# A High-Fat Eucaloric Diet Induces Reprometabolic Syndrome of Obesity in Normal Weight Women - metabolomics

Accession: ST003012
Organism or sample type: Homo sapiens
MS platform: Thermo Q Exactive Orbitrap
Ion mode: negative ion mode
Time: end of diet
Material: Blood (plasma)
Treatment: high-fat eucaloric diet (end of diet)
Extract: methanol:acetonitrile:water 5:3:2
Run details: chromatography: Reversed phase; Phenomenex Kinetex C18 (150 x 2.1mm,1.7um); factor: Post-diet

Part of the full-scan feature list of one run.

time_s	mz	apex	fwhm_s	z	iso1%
225	178.066	1.1e5	3	-	-
225	87.839	8.3e4	3	-	-
225	671.351	8.0e4	3	-	-
225	861.551	7.5e4	3	-	-
225	100.925	6.1e4	3	-	-
225	866.466	5.7e4	2	-	-
225	403.325	5.7e4	3	-	-
225	194.049	1.7e5	3	-	-
225	113.071	8.1e4	2	-	-
225	119.035	3.2e5	2	-	-
225	922.492	1.7e5	8	1	67
225	288.073	1.6e5	1	-	-
225	890.466	9.6e4	3	-	-
225	168.077	7.0e4	3	-	-
226	137.071	8.0e4	10	-	-
226	151.070	7.3e4	4	-	-
226	124.058	6.1e4	3	-	-
226	207.088	4.9e4	3	-	-
226	153.030	4.2e4	3	-	-
226	134.893	2.7e5	3	-	-
226	716.525	1.6e5	4	1	39
226	96.066	7.9e4	1	-	-
226	94.508	6.9e4	3	-	-
226	207.105	6.7e4	4	-	-
226	842.592	6.7e4	5	-	-
226	239.060	4.8e4	3	-	-
226	160.935	4.0e5	5	1	13
226	742.540	3.8e5	3	1	43
226	256.846	2.7e5	3	-	-
226	890.593	2.7e5	5	1	61
226	351.203	1.9e5	3	-	-
226	794.572	1.7e5	5	1	60
226	816.578	1.6e5	6	1	50
226	87.839	1.3e5	2	-	-
226	748.529	1.2e5	4	1	55
226	700.529	1.2e5	5	1	53
226	164.034	8.4e4	2	-	-
226	724.530	8.1e4	4	1	48
226	840.577	7.3e4	5	-	-
226	257.847	7.1e4	2	-	-
226	85.173	6.5e4	3	-	-
226	87.951	5.7e4	3	-	-
226	96.177	4.7e4	4	-	-
227	876.577	4.0e5	4	1	62
227	802.561	2.4e5	4	-	-
227	778.561	2.1e5	4	-	-
227	94.509	1.2e5	3	-	-
227	826.561	1.1e5	4	-	-
227	858.527	9.7e4	3	-	-
227	804.575	9.2e4	4	-	-
227	94.620	5.9e4	3	-	-
227	453.271	5.6e4	3	-	-
227	285.083	3.1e5	9	-	-
227	185.915	5.9e4	3	-	-
227	201.906	5.9e4	4	-	-
227	857.676	5.5e4	4	-	-
227	174.886	5.0e4	8	-	-
227	180.972	3.0e5	2	-	-
227	248.961	2.5e5	2	-	-
227	173.056	2.4e5	1	-	-
227	101.932	2.1e5	4	-	-
227	262.976	1.8e5	2	-	-
227	116.034	1.8e5	2	-	-
227	918.549	1.7e5	3	1	51
227	145.923	1.3e5	4	-	-
227	102.955	1.1e5	3	-	-
227	98.938	1.0e5	4	-	-
227	316.948	9.7e4	1	-	-
227	102.018	8.7e4	2	-	-
227	828.576	8.5e4	4	1	49
227	330.964	7.4e4	2	-	-
227	252.904	7.4e4	2	-	-
227	129.975	7.2e4	2	-	-
227	130.050	6.5e4	4	-	-
227	167.020	5.8e4	3	-	-
227	202.047	5.4e4	1	-	-
227	102.931	5.3e4	3	-	-
227	274.886	5.3e4	2	-	-
227	320.891	4.2e4	1	-	-
227	144.066	3.7e4	2	-	-
228	524.279	2.1e5	4	1	28
228	194.988	1.6e5	3	-	-
228	128.958	1.5e5	3	-	-
228	387.115	1.4e5	2	-	-
228	803.565	1.2e5	4	-	-
228	538.316	9.4e4	3	-	-
228	779.566	8.8e4	5	-	-
228	159.040	8.4e4	2	-	-
228	634.335	7.9e4	3	-	-
228	105.018	7.2e4	9	-	-
228	636.350	7.0e4	4	-	-
228	341.109	6.0e4	2	-	-
228	827.565	5.9e4	2	-	-
228	461.965	5.5e4	1	-	-
228	401.131	5.2e4	4	-	-
228	142.928	5.2e4	6	-	-
228	805.581	4.5e4	3	-	-
228	266.919	4.3e4	2	-	-
228	612.332	3.5e4	1	-	-
228	480.310	1.1e5	5	-	-
228	656.319	1.0e5	2	-	-
228	478.295	9.7e4	5	-	-
228	342.000	8.2e4	2	-	-
228	747.567	7.6e4	5	-	-
228	932.564	6.9e4	4	1	76
228	117.054	6.8e4	8	-	-
228	203.082	5.6e4	3	-	-
228	638.369	5.5e4	5	-	-
228	786.530	4.4e4	5	-	-
228	167.996	3.8e4	1	-	-
228	125.023	3.7e4	2	-	-
228	347.003	2.7e5	4	-	-
228	155.990	2.3e5	2	-	-
228	348.001	2.1e5	4	-	-
228	517.245	9.7e4	3	1	35
228	209.004	6.0e4	5	-	-
228	131.070	5.5e4	9	-	-
228	650.367	5.1e4	4	-	-
228	648.351	4.5e4	1	-	-
228	652.385	4.2e4	2	-	-
228	189.016	4.1e4	3	-	-
229	578.347	3.1e5	4	-	-
229	142.974	1.5e5	3	-	-
229	792.579	1.0e5	6	1	50
229	476.279	9.8e4	3	-	-
229	348.998	9.0e4	3	-	-
229	170.006	7.2e4	1	-	-
229	162.019	3.9e4	3	-	-
229	223.020	3.7e4	3	-	-
229	71.012	2.1e5	26	-	-
229	156.990	2.1e5	3	-	-
229	552.332	1.1e5	5	-	-
229	137.023	7.7e4	6	-	-
229	670.335	7.5e4	3	-	-
229	146.024	6.9e4	13	-	-
229	115.002	6.6e4	11	-	-
229	528.310	5.7e4	2	-	-
229	65.371	5.2e4	3	-	-
229	871.692	5.0e4	5	-	-
229	156.944	1.3e5	5	-	-
229	241.092	1.0e5	6	-	-
229	761.582	7.0e4	6	1	58
229	213.085	5.1e4	7	-	-
229	171.019	4.6e4	13	-	-
229	506.326	4.3e4	4	-	-
229	208.934	4.3e4	10	-	-
229	378.242	3.9e4	6	-	-
230	660.262	9.5e4	5	-	-
230	145.032	7.9e4	10	-	-
230	66.928	5.9e4	3	-	-
230	114.055	5.2e4	5	-	-
230	638.278	5.1e4	3	-	-
230	138.970	5.1e4	5	-	-
230	114.948	5.1e4	5	-	-
230	288.948	4.8e4	8	-	-
230	519.261	4.6e4	1	-	-
230	289.946	3.4e4	3	-	-
230	176.894	3.1e4	2	-	-
230	187.097	2.2e5	5	-	-
230	192.911	1.5e5	19	-	-
230	165.018	1.4e5	7	-	-
230	344.006	1.3e5	7	-	-
230	122.032	1.1e5	8	-	-
230	143.070	9.4e4	23	-	-
230	198.931	7.7e4	9	-	-
230	116.936	5.9e4	2	-	-
230	187.119	5.2e4	4	-	-
230	203.030	4.9e4	7	-	-
230	171.047	4.6e4	14	-	-
230	221.082	4.5e4	5	-	-
230	227.101	3.9e4	2	-	-
230	145.061	1.2e5	4	-	-
230	88.039	8.2e4	4	-	-
230	241.144	6.4e4	7	-	-
230	217.046	5.6e4	6	-	-
230	201.113	4.6e4	4	-	-
230	376.297	4.4e4	7	-	-
230	325.185	4.0e4	2	-	-
230	269.213	3.0e4	3	-	-
231	279.233	1.1e5	6	-	-
231	297.244	8.8e4	6	-	-
231	215.009	1.1e5	17	-	-
231	253.217	7.1e4	8	-	-
231	126.055	5.2e4	31	-	-
231	171.498	4.8e4	7	-	-
231	146.101	4.6e4	6	-	-
232	131.081	2.8e5	8	-	-
232	227.201	8.4e4	7	-	-
232	178.965	5.5e4	14	-	-
232	99.007	4.3e4	30	-	-
232	311.897	4.1e4	8	-	-
232	199.170	3.8e4	5	-	-
232	500.279	2.3e5	5	1	31
232	201.135	1.5e5	4	-	-
232	110.071	9.5e4	8	-	-
232	325.912	7.5e4	8	-	-
232	365.219	7.0e4	5	-	-
232	126.066	6.5e4	22	-	-
232	299.045	4.3e4	13	-	-
232	112.936	3.7e4	6	-	-
